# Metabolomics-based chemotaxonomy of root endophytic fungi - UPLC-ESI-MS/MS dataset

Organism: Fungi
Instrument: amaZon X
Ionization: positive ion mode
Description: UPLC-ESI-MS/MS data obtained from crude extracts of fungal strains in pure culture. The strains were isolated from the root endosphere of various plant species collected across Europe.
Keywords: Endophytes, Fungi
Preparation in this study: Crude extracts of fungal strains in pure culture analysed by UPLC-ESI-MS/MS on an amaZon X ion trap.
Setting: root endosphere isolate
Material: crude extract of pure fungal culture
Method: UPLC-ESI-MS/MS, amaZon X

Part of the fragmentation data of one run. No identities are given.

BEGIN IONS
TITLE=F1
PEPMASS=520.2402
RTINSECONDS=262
503.177 100
501.120 44
504.114 41
502.139 24
285.009 12
429.054 11
484.139 8
259.015 7
485.151 7
472.959 6
359.046 6
382.141 6
430.151 6
429.931 6
388.027 5
447.949 5
267.052 5
313.084 5
305.178 5
221.066 5
353.101 4
477.016 4
492.169 4
459.029 4
452.907 4
480.428 4
394.168 4
257.068 4
END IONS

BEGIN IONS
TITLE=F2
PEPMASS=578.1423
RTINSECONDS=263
326.208 100
461.248 74
317.081 42
251.074 38
211.168 35
284.961 29
327.158 25
561.017 24
560.120 22
462.250 21
183.170 20
559.190 11
463.353 9
223.166 8
315.090 8
558.146 7
543.034 7
252.056 7
417.069 7
392.167 7
316.002 7
281.076 7
576.336 6
212.139 6
415.847 5
417.954 5
178.092 5
536.520 5
END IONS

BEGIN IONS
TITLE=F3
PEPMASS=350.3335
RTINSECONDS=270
229.082 100
272.033 50
230.061 13
273.033 9
331.024 8
333.112 4
END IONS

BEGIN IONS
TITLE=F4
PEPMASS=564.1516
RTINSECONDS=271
547.177 100
548.313 68
333.066 37
545.068 32
435.304 32
546.113 32
331.078 23
254.977 18
332.042 13
268.067 12
322.239 11
267.133 10
330.142 10
529.178 9
284.940 9
544.116 9
271.016 6
428.153 6
502.012 6
313.055 6
517.919 6
503.210 5
500.980 5
545.263 5
303.063 5
477.100 5
269.117 5
353.055 4
END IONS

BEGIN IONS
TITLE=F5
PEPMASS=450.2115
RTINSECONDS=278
432.117 100
414.131 69
196.086 61
396.103 46
433.096 27
214.063 25
378.128 17
397.093 15
415.093 15
235.095 15
360.137 14
402.107 12
368.135 11
354.133 10
386.122 10
350.122 9
193.099 9
384.097 8
366.066 8
197.051 7
430.114 6
191.099 6
372.113 6
182.079 6
237.118 6
216.035 6
416.114 6
348.053 5
END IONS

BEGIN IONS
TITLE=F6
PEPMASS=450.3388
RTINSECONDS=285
432.096 100
396.082 66
414.088 65
366.088 38
196.051 34
433.132 27
378.096 26
397.101 18
379.153 17
415.100 16
214.081 15
431.151 15
354.122 13
434.125 12
368.063 11
384.083 10
386.081 9
350.081 8
348.068 8
235.078 7
336.047 7
215.097 7
198.077 7
367.070 6
385.226 6
404.055 6
416.109 5
387.065 5
END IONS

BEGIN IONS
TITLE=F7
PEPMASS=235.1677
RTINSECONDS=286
177.050 100
191.082 76
217.062 76
175.096 66
215.119 37
189.061 37
165.081 36
207.060 32
205.147 28
216.075 26
119.162 26
161.076 26
175.983 23
218.093 22
173.147 22
147.090 19
192.035 18
111.071 18
219.992 17
214.872 13
121.140 12
199.069 12
187.197 11
131.144 11
172.022 10
215.216 10
206.081 10
189.896 10
END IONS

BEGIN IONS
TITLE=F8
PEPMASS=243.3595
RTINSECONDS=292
186.071 100
168.045 53
170.082 36
172.031 17
188.091 17
169.014 13
215.967 11
187.079 11
200.021 9
199.209 6
217.044 5
161.116 5
214.148 5
207.147 5
215.116 4
END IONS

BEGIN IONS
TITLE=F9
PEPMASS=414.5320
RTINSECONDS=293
396.088 100
397.113 48
395.089 39
396.393 39
398.235 21
364.065 21
336.108 19
251.158 19
398.015 19
370.180 16
382.027 16
169.133 16
209.031 16
377.972 15
271.103 15
384.255 13
145.143 13
352.184 12
368.054 12
379.120 11
256.046 11
386.156 11
353.013 11
157.065 11
195.101 11
326.995 11
339.264 11
330.027 10
END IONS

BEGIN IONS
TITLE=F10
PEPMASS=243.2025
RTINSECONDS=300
168.041 100
186.025 99
170.048 13
187.028 10
188.057 10
169.030 9
224.019 8
225.045 6
END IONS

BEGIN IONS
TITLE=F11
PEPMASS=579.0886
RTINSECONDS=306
560.055 100
532.114 73
562.114 73
559.156 67
530.094 63
561.134 54
531.124 46
548.135 45
529.135 40
471.104 39
326.059 38
301.062 33
547.102 30
313.076 22
550.256 22
434.115 19
453.008 18
459.144 17
278.155 17
577.359 17
387.090 17
512.094 16
544.122 16
563.119 14
307.109 14
542.153 14
309.004 13
543.118 13
END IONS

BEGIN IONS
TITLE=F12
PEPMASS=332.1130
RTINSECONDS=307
229.065 100
312.170 22
313.079 19
314.033 15
272.019 13
271.072 11
258.123 9
259.040 9
299.020 8
230.057 7
286.136 7
252.990 7
315.112 7
243.028 6
304.151 6
298.126 5
295.006 5
231.005 5
240.108 5
288.047 5
225.080 5
290.059 5
218.142 4
294.073 4
287.141 4
203.034 4
END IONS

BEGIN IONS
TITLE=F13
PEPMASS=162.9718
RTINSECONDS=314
119.093 100
107.137 39
135.137 15
121.125 12
133.094 6
END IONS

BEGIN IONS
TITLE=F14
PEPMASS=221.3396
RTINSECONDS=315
163.149 100
203.121 51
161.149 25
164.139 10
119.147 9
175.119 7
133.138 6
147.093 6
204.207 4
END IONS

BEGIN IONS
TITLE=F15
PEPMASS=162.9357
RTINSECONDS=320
119.117 100
107.080 22
121.143 16
135.113 11
105.098 8
END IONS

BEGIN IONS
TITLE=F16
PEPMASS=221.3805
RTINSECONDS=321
163.145 100
203.148 39
161.140 23
164.119 9
133.102 7
175.108 6
147.137 5
119.124 5
109.146 5
END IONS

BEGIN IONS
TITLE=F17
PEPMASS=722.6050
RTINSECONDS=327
576.302 100
577.298 76
578.305 68
704.335 61
720.349 58
414.312 52
378.363 49
705.325 32
398.270 31
416.319 25
415.279 20
379.273 15
396.295 12
380.305 12
706.323 11
397.318 10
675.220 9
704.969 9
382.260 8
702.207 8
456.063 7
424.026 7
703.175 7
399.385 7
482.912 6
475.181 6
381.308 6
579.280 6
END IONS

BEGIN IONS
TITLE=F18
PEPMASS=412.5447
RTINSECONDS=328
394.143 100
380.124 70
395.197 63
396.234 54
393.243 42
382.169 39
353.155 33
398.152 31
364.150 25
397.137 22
376.190 19
352.011 18
155.143 18
399.298 17
394.328 17
261.094 17
236.085 17
323.101 16
352.182 16
135.141 15
341.238 15
191.033 15
370.161 15
361.977 14
309.038 14
269.155 14
327.275 14
173.133 12
END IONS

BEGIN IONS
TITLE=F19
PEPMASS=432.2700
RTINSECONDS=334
430.251 100
414.285 40
269.181 35
251.133 32
412.237 26
209.101 13
415.076 10
364.157 9
183.121 8
245.115 8
181.090 8
199.077 7
252.111 7
400.443 7
400.024 7
336.156 6
270.103 6
324.141 6
236.121 6
157.145 5
398.006 5
413.057 4
396.380 4
155.102 4
382.084 4
159.097 4
301.085 4
185.046 4
END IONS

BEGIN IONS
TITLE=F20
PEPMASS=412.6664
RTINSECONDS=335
394.142 100
393.263 77
382.114 62
396.206 57
380.111 54
364.135 35
352.111 32
368.176 25
362.066 20
395.129 16
353.087 15
284.134 15
354.135 15
336.218 15
379.069 14
384.242 13
338.112 13
377.052 13
350.074 11
394.370 11
379.420 10
150.147 10
239.178 10
211.038 10
334.068 10
383.104 10
283.096 9
278.168 9
END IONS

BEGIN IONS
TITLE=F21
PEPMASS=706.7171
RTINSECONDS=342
560.357 100
561.351 80
398.358 39
399.330 23
562.383 20
380.311 6
400.310 5
END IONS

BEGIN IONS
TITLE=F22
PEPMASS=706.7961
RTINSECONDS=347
560.317 100
561.294 66
398.329 34
399.336 27
562.352 20
380.257 11
381.275 9
400.406 7
339.366 4
END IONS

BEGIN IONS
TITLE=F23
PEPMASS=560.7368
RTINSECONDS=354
398.323 100
380.339 34
301.044 34
399.254 22
543.062 19
544.182 16
540.974 14
541.213 13
523.103 11
302.012 10
280.257 10
366.205 9
303.061 9
283.051 8
542.115 7
279.195 7
501.148 7
381.271 6
421.961 6
447.170 5
281.079 5
516.088 5
496.079 5
521.334 4
343.057 4
302.215 4
END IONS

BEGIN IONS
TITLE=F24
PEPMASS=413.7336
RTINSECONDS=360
394.315 100
396.328 97
382.318 66
397.256 42
251.123 27
253.086 25
383.207 24
223.178 16
157.091 14
126.163 12
175.159 12
145.114 11
398.261 11
381.119 11
143.050 10
159.106 10
195.123 10
209.090 9
169.069 9
364.177 9
269.171 9
173.042 7
171.106 7
211.095 7
391.242 7
150.087 6
178.127 6
356.303 6
END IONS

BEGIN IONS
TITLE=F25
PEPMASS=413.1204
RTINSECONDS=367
397.234 100
396.266 52
267.156 35
398.290 27
394.332 21
173.146 13
268.096 12
249.197 11
209.148 10
382.083 10
207.145 9
379.326 8
395.333 8
223.074 7
147.061 7
239.162 7
143.128 7
126.144 7
368.297 7
234.187 6
251.237 6
150.124 6
240.092 5
185.133 5
225.108 5
197.109 5
205.206 5
384.369 5
END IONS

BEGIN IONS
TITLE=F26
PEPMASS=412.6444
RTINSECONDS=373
396.172 100
397.182 65
382.114 57
398.234 32
395.261 32
384.204 29
364.153 27
368.156 24
171.039 21
249.133 20
336.086 17
267.222 16
173.096 16
370.128 15
294.085 14
394.164 14
328.152 14
221.123 13
378.144 12
366.090 12
207.129 12
352.146 12
261.167 12
354.124 11
213.098 10
394.391 10
362.120 10
281.299 10
END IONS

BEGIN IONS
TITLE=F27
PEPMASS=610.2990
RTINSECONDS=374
532.039 100
591.980 49
593.987 44
532.998 37
552.020 35
574.005 31
550.032 29
592.984 25
574.974 23
549.049 13
533.969 10
551.045 8
576.053 6
460.040 5
345.994 4
591.018 4
476.031 4
END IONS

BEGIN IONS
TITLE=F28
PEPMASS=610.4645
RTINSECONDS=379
532.029 100
592.016 56
573.998 43
533.029 37
592.986 25
575.033 22
550.070 21
593.962 19
552.035 16
534.037 11
551.055 10
575.998 5
488.127 5
END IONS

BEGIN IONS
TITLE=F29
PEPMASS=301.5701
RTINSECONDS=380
283.041 100
284.030 14
239.085 13
199.049 6
144.044 4
171.091 4
END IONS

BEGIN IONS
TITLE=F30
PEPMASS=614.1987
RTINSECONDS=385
479.018 100
461.009 64
480.008 28
462.035 18
443.042 16
420.028 10
409.039 6
408.062 6
338.984 5
595.059 5
552.949 4
478.105 4
END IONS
